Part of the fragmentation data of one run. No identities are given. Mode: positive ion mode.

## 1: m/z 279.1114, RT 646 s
145.066 171
159.081 84
173.059 93
174.070 37
175.073 32
187.078 60
188.084 999
189.056 119
189.088 203
198.064 36
201.056 51
202.097 56
203.068 33
204.079 976
205.080 92
216.077 59
218.094 73
219.101 906
220.105 124
231.102 763
232.104 102
249.111 29

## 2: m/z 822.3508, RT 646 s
137.060 68
175.075 43
205.082 68
206.085 21
219.102 32
235.095 242
236.103 51
249.112 56
279.121 999
279.300 20
280.130 166
314.186 25
355.144 18
367.151 18
385.164 318
386.176 67
403.176 247
404.184 63
405.251 24
420.205 75
421.208 46
791.931 26

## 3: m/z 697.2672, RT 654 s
93.069 74
137.063 119
149.097 999
150.102 152
151.093 59
165.051 97
167.107 345
168.104 61
233.089 61
235.103 75
293.128 107
311.145 563
312.151 67
327.135 95
329.160 66
339.115 79
340.114 82
351.117 170
353.140 167
354.140 61
369.134 129
369.187 113

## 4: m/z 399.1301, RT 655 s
51.933 60
135.044 999
136.046 63
149.022 852
151.075 112
165.052 320
166.058 130
173.056 91
181.045 50
181.088 627
182.086 95
189.092 61
195.073 137
201.051 65
249.112 96
323.125 61
326.111 52
363.118 67
364.122 51
369.130 168
370.127 117
381.139 52

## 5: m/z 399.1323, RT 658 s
135.043 999
136.047 87
149.022 146
151.088 26
165.055 41
166.065 23
166.109 14
167.062 13
173.061 22
181.087 150
182.087 28
188.080 17
195.066 149
196.070 26
201.056 37
219.098 32
220.108 14
221.110 13
249.114 37
339.116 17
369.129 125
370.140 33

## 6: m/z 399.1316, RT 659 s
135.044 999
136.047 84
143.050 15
149.023 63
150.027 16
151.075 22
165.055 16
166.061 13
173.057 14
181.085 160
182.086 16
195.065 171
196.072 15
201.055 26
203.065 27
219.101 44
221.123 13
233.082 12
249.110 49
339.119 17
369.132 107
370.145 33

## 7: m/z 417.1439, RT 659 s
135.044 230
149.025 174
165.057 84
167.088 66
169.082 75
181.085 369
182.126 61
195.064 999
201.050 90
203.076 103
209.087 83
213.052 74
215.073 104
247.094 124
328.080 97
338.111 67
339.121 77
351.129 79
354.108 70
363.110 72
369.134 94
399.148 94

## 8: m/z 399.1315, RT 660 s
135.044 999
136.049 86
137.053 11
143.048 25
149.022 68
151.074 14
165.054 16
173.056 33
181.086 151
182.083 20
195.067 172
201.056 49
203.068 15
219.103 41
221.115 26
247.099 24
249.113 44
307.086 20
369.132 107
370.131 22
371.121 11

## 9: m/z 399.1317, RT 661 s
135.044 999
136.048 82
143.051 20
149.024 47
151.071 12
173.058 24
174.066 12
181.087 124
182.085 13
195.064 160
196.068 18
201.056 30
202.058 11
203.065 19
219.101 23
247.101 11
249.114 31
369.132 108
370.148 23

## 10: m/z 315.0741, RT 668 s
168.003 62
285.087 90
300.064 999
301.064 143

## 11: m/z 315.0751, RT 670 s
133.062 72
283.054 62
285.072 74
300.062 999
301.067 136
313.091 60

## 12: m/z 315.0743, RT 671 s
133.071 151
204.954 80
300.062 999
301.061 286
313.072 93

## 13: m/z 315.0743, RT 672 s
168.001 105
221.101 128
272.070 202
272.107 110
285.088 117
300.060 999
301.064 275

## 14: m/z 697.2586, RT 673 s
121.099 49
149.096 999
150.098 63
165.056 145
167.107 432
168.114 47
203.073 46
220.125 46
293.139 163
311.148 741
312.151 140
327.154 65
329.160 47
339.112 76
351.120 63
369.130 195
370.123 49
371.185 48
667.253 50

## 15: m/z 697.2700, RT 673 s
93.071 55
115.057 40
127.038 82
137.062 66
140.114 37
149.096 999
150.097 102
165.057 86
167.107 235
189.091 38
263.128 49
291.148 34
293.138 115
294.138 47
311.148 653
312.148 114
327.136 61
339.122 38
351.123 71
352.128 45
369.133 95

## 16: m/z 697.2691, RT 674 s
93.066 35
121.102 51
137.060 64
145.050 30
149.096 999
150.097 125
165.054 56
167.106 197
168.109 32
215.070 35
219.101 27
233.077 39
247.098 30
263.087 55
293.134 116
299.099 27
311.148 643
312.149 121
327.138 30
328.143 28
351.131 69
369.136 70

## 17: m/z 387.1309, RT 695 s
137.059 999
138.063 168
165.055 807
173.061 185
175.074 744
187.076 217
203.068 881
204.068 96
205.084 84
215.070 347
217.082 210
233.083 125
261.089 100
291.092 92
292.092 86
298.082 485
299.087 162
319.095 92
320.136 80
321.117 114
339.120 100
351.118 184

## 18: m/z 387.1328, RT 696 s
137.059 999
151.039 110
161.057 96
165.055 606
166.061 81
175.076 738
187.076 164
203.072 680
204.071 102
215.070 299
217.083 205
217.113 138
245.080 86
293.115 86
298.082 511
299.085 247
300.100 86
309.111 82
319.094 129
321.112 140
339.122 88
351.116 128

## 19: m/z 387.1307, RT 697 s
137.059 999
138.061 108
143.050 95
165.054 579
173.060 106
175.076 512
176.078 100
187.076 214
203.071 648
204.074 97
205.085 130
215.071 328
217.086 111
233.078 135
245.074 131
298.083 346
299.089 188
311.093 102
319.100 108
321.112 117
339.116 125
351.121 201

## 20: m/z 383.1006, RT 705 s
77.035 53
135.044 999
136.051 60
149.025 188
165.053 303
179.031 132
294.099 67
353.103 138
354.128 66
383.106 121

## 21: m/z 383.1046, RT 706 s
135.043 999
136.048 70
145.068 61
149.022 322
150.023 61
165.054 300
179.038 144
180.042 53
353.098 77
353.164 64

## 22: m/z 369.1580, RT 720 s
136.053 114
151.076 548
165.086 70
189.090 151
190.091 75
201.090 149
203.105 67
231.102 91
253.085 98
268.106 204
283.093 311
284.098 240
289.129 98
298.119 999
299.127 292
305.131 77
311.124 187
320.137 243
321.160 73
324.136 79
336.165 76
351.156 108

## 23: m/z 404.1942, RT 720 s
81.030 62
151.075 999
152.078 58
174.058 92
175.071 70
177.088 335
189.092 715
190.095 122
191.071 57
201.092 198
203.109 199
219.104 141
221.095 58
231.106 114
249.106 92
298.117 108
299.135 71
300.131 61
320.139 66
339.208 55
351.163 62
357.172 56

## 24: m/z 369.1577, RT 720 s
136.050 107
151.076 639
152.081 82
179.070 92
188.083 74
189.092 193
201.086 87
268.112 255
283.098 442
284.099 276
298.118 999
299.122 259
300.126 111
311.123 375
312.136 92
319.127 70
320.138 308
324.134 156
325.130 73
336.134 120
351.158 120
352.159 77

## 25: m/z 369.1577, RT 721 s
151.077 590
152.078 97
188.082 82
189.089 147
201.089 313
203.102 142
231.098 112
268.108 162
269.105 102
283.105 314
284.106 133
298.119 999
299.124 432
300.121 141
305.112 146
311.132 249
320.139 212
321.146 82
324.132 136
336.130 235
337.147 84
351.160 133

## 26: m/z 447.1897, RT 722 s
81.032 137
166.061 48
181.087 695
182.088 79
188.084 45
202.098 76
204.076 188
205.084 80
207.099 54
219.101 999
220.105 144
231.103 309
233.119 100
249.112 147
261.112 95
328.128 67
358.143 242
359.140 96
365.136 52
368.163 57
380.162 127
411.176 103

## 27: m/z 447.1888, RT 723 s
81.033 183
166.061 60
181.085 734
182.092 65
188.080 62
202.097 59
204.078 267
205.084 80
207.103 51
219.102 999
220.104 121
231.102 329
232.106 55
233.116 131
249.111 178
261.111 101
279.124 47
358.139 223
359.147 77
368.161 76
380.159 145
411.176 104

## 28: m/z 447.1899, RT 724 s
81.034 204
181.085 853
182.088 114
202.105 41
204.079 255
205.083 85
207.100 85
219.100 999
220.102 184
231.100 412
233.115 131
249.111 151
261.110 123
279.124 50
343.120 55
358.138 247
359.146 82
365.136 51
368.158 74
371.153 56
380.159 129
411.177 129

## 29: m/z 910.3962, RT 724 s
181.091 65
219.101 211
231.121 42
249.110 135
250.132 60
279.119 999
280.122 226
429.190 596
429.267 101
429.429 74
430.197 152
431.200 73
447.201 689
448.190 219
464.214 47

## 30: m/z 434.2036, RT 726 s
81.031 121
151.076 602
152.078 100
167.073 87
174.075 164
177.094 100
181.085 629
189.092 681
201.089 132
203.104 145
204.077 133
205.079 97
219.101 999
220.102 94
231.098 291
233.117 197
249.108 327
261.104 96
328.127 253
350.150 115
381.174 165
399.194 87

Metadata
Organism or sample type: Eremophila macdonnellii
Acquired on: micrOTOF-Q II
Study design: Leaf extracts of 291 species and subspecies of the plant tribe Myoporeae, mainly Eremophila, were profiled by untargeted LC-MS/MS to build a molecular network of chemical diversity. Samples are grouped by phylogenetic clade, leaf traits, pollination, distribution and traditional use. Pooled QC samples are included.
This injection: setting: eremean; material: leaf extract; phylogenetic clade: h
Data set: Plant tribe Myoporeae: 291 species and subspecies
